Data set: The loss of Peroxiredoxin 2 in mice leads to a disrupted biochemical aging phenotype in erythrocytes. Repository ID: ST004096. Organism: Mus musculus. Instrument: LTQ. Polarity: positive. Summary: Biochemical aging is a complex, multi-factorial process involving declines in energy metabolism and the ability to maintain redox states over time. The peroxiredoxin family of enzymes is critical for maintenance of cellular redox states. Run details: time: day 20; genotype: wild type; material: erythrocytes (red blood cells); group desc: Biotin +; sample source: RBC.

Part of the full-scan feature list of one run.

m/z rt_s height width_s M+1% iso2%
105.0 32 1.5e5 4 14 -
151.0 33 2.1e5 4 - -
166.9 33 1.0e5 4 - -
147.1 34 2.4e5 2 15 -
137.0 37 1.3e5 5 - -
750.5 37 1.3e5 3 26 28
514.7 38 1.2e5 5 - -
107.0 38 1.1e6 4 2 10
190.9 38 6.7e5 3 4 14
326.7 38 4.0e5 4 9 14
258.9 38 3.8e5 4 - -
168.9 38 3.2e5 4 - -
478.7 38 2.7e5 3 14 20
614.6 38 2.6e5 3 16 24
462.7 38 2.6e5 4 12 21
530.6 38 2.4e5 3 - -
546.6 38 2.1e5 3 22 -
378.7 38 2.0e5 5 - -
410.7 38 2.0e5 4 - -
274.9 38 1.8e5 3 11 -
598.6 38 1.7e5 3 18 -
682.6 38 1.7e5 3 21 26
446.7 38 1.7e5 5 - -
630.5 38 1.6e5 3 30 -
494.6 38 1.6e5 3 11 -
698.5 38 1.6e5 3 30 -
766.4 38 1.5e5 3 25 -
562.6 38 1.5e5 3 24 -
666.6 38 1.4e5 4 20 22
417.3 38 1.1e5 5 34 -
782.4 38 1.0e5 3 29 -
834.5 38 9.7e4 3 - -
175.0 39 6.9e5 5 6 -
123.0 39 4.7e5 4 - -
242.9 39 4.6e5 4 - -
159.0 39 4.1e5 5 - -
310.8 39 4.0e5 4 5 -
152.8 39 3.5e5 4 - -
226.9 39 3.1e5 5 - -
342.7 39 2.1e5 4 9 -
207.0 39 1.4e5 4 - -
294.9 39 1.4e5 5 8 8
582.7 39 1.2e5 5 17 24
426.7 39 9.9e4 3 - -
189.2 39 1.6e6 2 18 -
236.2 39 1.3e5 1 - -
104.1 39 8.3e5 1 9 -
143.0 39 1.2e5 1 19 -
185.1 40 1.0e5 2 - -
147.1 40 1.5e6 2 16 -
210.1 41 3.9e5 3 - -
226.1 41 2.4e5 3 - -
285.9 41 1.3e6 3 10 4
258.1 41 1.0e6 2 8 2
205.1 41 5.7e5 3 14 -
397.0 41 1.3e5 4 18 -
162.2 41 1.0e5 2 - -
170.1 41 1.1e6 3 12 3
357.0 41 7.6e5 2 19 8
202.0 41 5.4e5 3 11 15
374.8 41 4.2e5 2 18 9
152.1 41 3.7e5 3 - -
339.1 41 3.6e5 2 14 5
356.1 41 3.1e5 2 - -
472.7 41 2.1e5 2 16 7
396.9 41 2.0e5 3 12 -
374.0 41 1.9e5 2 - -
219.9 41 1.6e5 2 16 -
187.9 41 1.6e5 3 - -
338.2 41 1.0e5 2 - -
118.1 42 4.3e5 2 13 17
176.1 42 2.0e5 2 12 -
201.3 42 1.8e5 3 - -
187.2 42 1.0e5 4 - -
373.4 42 9.5e4 4 - -
132.1 44 7.2e5 2 8 -
116.1 45 2.8e5 2 - -
230.1 48 4.5e5 3 16 6
457.1 48 1.6e5 3 28 -
335.0 50 1.0e5 2 - -
306.1 54 1.7e5 2 16 -
160.1 54 7.4e5 2 10 -
276.1 56 1.2e5 2 18 -
118.1 61 2.5e5 2 - -
204.1 63 8.7e5 2 - -
170.0 66 1.1e7 2 9 1
338.8 66 2.8e5 2 19 -
348.1 66 5.4e5 2 14 3
153.0 67 3.9e7 2 6 4
304.7 67 9.8e5 2 11 11
338.0 67 4.5e5 2 - -
151.2 68 2.1e5 4 - -
304.0 68 1.1e5 2 - -
546.8 68 1.0e5 2 24 20
150.1 68 5.3e5 2 - -
308.1 69 1.5e7 1 13 6
614.8 69 7.9e5 1 25 -
114.1 69 2.6e5 2 11 -
922.6 69 1.8e5 1 27 -
123.1 70 2.1e5 2 - -
137.0 71 8.0e5 2 9 -
349.0 74 1.1e5 3 12 -
664.0 74 1.6e6 2 27 7
332.7 74 2.2e5 2 5 -
262.1 75 1.8e5 2 14 5
202.1 76 1.4e5 2 14 14
124.0 78 1.3e6 3 5 2
290.1 78 8.8e5 2 13 -
360.1 78 2.1e5 2 19 4
129.1 78 1.2e5 3 - -
107.1 78 6.5e5 2 5 2
138.9 78 4.2e5 3 9 -
307.2 81 1.6e7 1 13 1
186.1 81 1.2e7 1 10 1
613.2 81 6.8e6 1 25 14
185.2 81 6.4e5 2 - -
919.2 81 2.8e5 1 - -
705.1 81 1.3e5 1 23 -
181.1 84 1.1e5 49 - -
132.1 88 9.9e4 2 - -
138.2 90 1.1e5 2 - -
135.1 90 4.4e7 2 8 1
268.9 90 1.2e6 2 17 2
268.2 90 4.7e5 2 - -
528.9 90 2.1e5 2 22 -
195.1 91 1.1e5 6 - -
132.2 91 3.2e5 2 17 -
126.1 93 1.4e5 2 - -
181.1 93 1.1e5 65 - -
169.1 96 1.2e5 8 - -
123.1 104 1.0e5 52 - -
174.1 111 2.8e7 2 9 1
347.0 111 8.5e5 2 20 1
567.9 111 1.5e5 2 32 6
172.3 112 1.5e5 2 - -
173.4 112 1.7e6 2 - -
247.1 112 1.7e5 2 12 -
166.1 113 1.4e5 2 - -
100.1 114 1.4e5 2 13 -
195.9 118 1.5e5 41 - -
212.0 118 1.0e5 9 - -
226.0 119 1.0e5 2 17 -
220.1 123 1.1e5 2 22 -
129.1 131 1.2e5 2 - -
210.1 134 1.9e7 2 14 2
209.1 134 1.2e6 3 - -
418.9 134 1.1e6 1 27 7
418.2 134 2.4e5 2 - -
270.0 136 1.3e5 2 16 -
130.2 139 1.2e6 7 10 -
240.0 139 1.1e5 5 18 -
394.4 142 9.3e4 6 - -
114.1 149 4.9e5 2 9 -
314.1 150 1.3e5 2 25 -
124.1 150 1.0e5 45 - -
197.0 155 2.9e5 2 - -
198.0 155 1.1e5 2 - -
186.9 156 6.2e5 2 13 -
359.9 156 1.3e5 2 20 8
192.1 156 1.1e5 2 19 -
169.1 156 4.3e6 2 - -
186.0 156 2.3e6 2 - -
170.1 156 1.0e6 2 15 -
191.1 156 4.0e5 2 - -
358.9 156 2.3e5 2 - -
336.8 156 1.8e5 2 38 11
168.2 157 9.9e5 2 - -
352.8 157 1.4e5 1 - -
374.9 157 1.1e5 2 23 5
185.1 157 9.8e6 2 - -
368.7 157 3.2e6 2 17 3
201.9 157 2.3e6 2 13 -
457.1 157 6.4e5 3 35 12
385.6 157 5.7e5 2 12 -
390.9 157 4.3e5 3 16 3
201.2 158 7.3e5 2 - -
207.1 158 4.6e5 2 13 -
367.9 158 4.1e5 3 - -
402.7 164 1.6e5 2 - -
200.0 165 5.1e7 2 10 30
398.7 165 1.2e6 2 - -
400.8 165 4.9e5 2 33 -
400.0 165 4.4e5 2 - -
593.7 165 2.0e5 2 48 -
595.8 165 1.0e5 2 33 -
244.0 177 1.2e7 2 13 -
246.0 177 1.1e7 2 10 1
488.6 177 3.9e5 2 - -
486.6 177 1.9e5 2 - -
490.7 177 1.8e5 2 - -
394.4 178 9.6e4 3 - -
197.1 179 2.0e5 2 - -
195.9 180 2.3e5 3 - -
195.1 183 1.0e5 26 - -
299.1 187 7.5e5 2 16 10
234.0 191 4.1e6 2 10 2
239.1 191 5.5e5 2 10 -
454.8 191 3.4e5 2 20 3
217.1 191 1.3e6 2 12 -
139.2 191 1.8e5 3 11 -
